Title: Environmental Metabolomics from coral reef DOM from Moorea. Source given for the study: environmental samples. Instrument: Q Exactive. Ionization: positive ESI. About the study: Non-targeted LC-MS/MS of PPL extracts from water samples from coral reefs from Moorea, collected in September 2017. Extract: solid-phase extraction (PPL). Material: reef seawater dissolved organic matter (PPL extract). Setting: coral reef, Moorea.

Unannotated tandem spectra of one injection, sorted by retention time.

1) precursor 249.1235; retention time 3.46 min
m/z (Th):
249.1238, 231.1495, 231.1144, 220.0844, 214.0876, 205.1342, 204.1018, 203.1183, 190.1101, 189.1030, 188.1071, 175.0869, 161.0964, 157.1013, 145.1015, 105.0699, 99.0442, 91.0543
height:
100, 2, 13, 2, 5, 7, 3, 53, 14, 16, 12, 3, 3, 2, 2, 2, 2, 2

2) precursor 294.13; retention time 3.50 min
m/z (Th):
294.1331, 276.1227, 258.1123, 248.1279, 230.1178, 202.1228
height:
56, 100, 4, 11, 20, 3

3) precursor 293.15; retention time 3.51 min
m/z (Th):
293.1494, 276.1232, 275.1391, 261.1242, 260.1156, 257.1302, 249.1593, 248.1279, 247.1450, 233.1310, 231.1503, 229.1352, 187.1132, 145.1014, 127.0391
height:
100, 2, 70, 3, 2, 3, 2, 2, 12, 2, 2, 6, 1, 1, 1

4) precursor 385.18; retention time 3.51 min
m/z (Th):
385.1818, 368.1399, 367.1448, 350.1290, 349.1277, 349.0904, 331.1160, 322.1298, 321.1312, 321.0963, 303.1212, 303.0844, 285.1108, 275.1274, 231.1005, 217.0856, 215.1056, 95.0490
height:
100, 17, 17, 17, 17, 10, 13, 12, 13, 10, 18, 13, 11, 12, 11, 10, 13, 10

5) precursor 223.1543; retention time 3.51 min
m/z (Th):
223.1524, 205.0471, 179.1281, 177.1135, 177.0546, 161.1173, 135.1015, 133.0860, 117.0911, 107.0704, 89.0598
height:
10, 2, 3, 2, 2, 2, 2, 29, 86, 2, 100

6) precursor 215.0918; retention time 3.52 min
m/z (Th):
215.0933, 169.0860, 157.0497, 155.0705, 151.0755, 139.0391, 133.1012, 129.0547, 123.0805, 111.0441, 109.0648, 107.0855, 99.0078, 95.0856, 87.0442, 87.0079, 85.0285, 83.0492
height:
95, 31, 100, 11, 9, 10, 7, 61, 18, 42, 9, 9, 17, 10, 85, 33, 16, 7

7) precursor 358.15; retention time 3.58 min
m/z (Th):
341.1602, 341.1239, 340.1405, 323.1494, 323.1130, 305.1382, 305.1018, 295.1182, 287.0919, 277.1429, 277.1071, 259.1331, 259.0967, 249.1123, 233.1178, 231.1017, 226.1438, 217.0864
height:
19, 64, 20, 32, 100, 37, 65, 48, 18, 17, 69, 19, 31, 19, 23, 33, 33, 19

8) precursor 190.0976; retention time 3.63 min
m/z (Th):
190.0977, 172.0871, 162.0917, 155.0702, 145.0760, 127.0754
height:
100, 11, 1, 1, 1, 1

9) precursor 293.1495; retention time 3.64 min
m/z (Th):
293.1500, 276.1223, 275.1394, 275.1003, 265.1541, 261.1239, 248.1280, 247.1472, 247.1059, 243.1136, 230.1181, 220.0970, 206.0813, 202.1235, 173.0957, 159.1169, 138.0913, 124.0759
height:
100, 7, 30, 4, 5, 9, 32, 7, 4, 7, 6, 10, 6, 4, 4, 4, 6, 4

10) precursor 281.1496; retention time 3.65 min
m/z (Th):
281.1496, 264.1225, 263.1392, 263.1002, 253.1547, 249.1254, 236.1281, 235.1485, 217.0859, 208.1336, 190.1226, 189.0907, 175.1118, 161.0960, 147.0807, 124.0758, 122.0602, 96.0809
height:
100, 5, 9, 3, 12, 3, 6, 4, 4, 12, 6, 4, 3, 3, 3, 16, 7, 8

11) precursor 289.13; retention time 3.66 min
m/z (Th):
257.1287, 242.1052, 229.1341, 214.1104
height:
100, 3, 12, 3

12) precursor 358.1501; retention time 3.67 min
m/z (Th):
341.1227, 340.1395, 323.1495, 323.1128, 305.1381, 305.1018, 295.1170, 287.1284, 277.1432, 277.1071, 259.1326, 259.0970, 249.1121, 231.1022, 215.1071, 203.1066, 189.0914, 187.1118
height:
69, 18, 37, 100, 32, 51, 52, 22, 17, 59, 18, 47, 26, 31, 19, 19, 26, 18
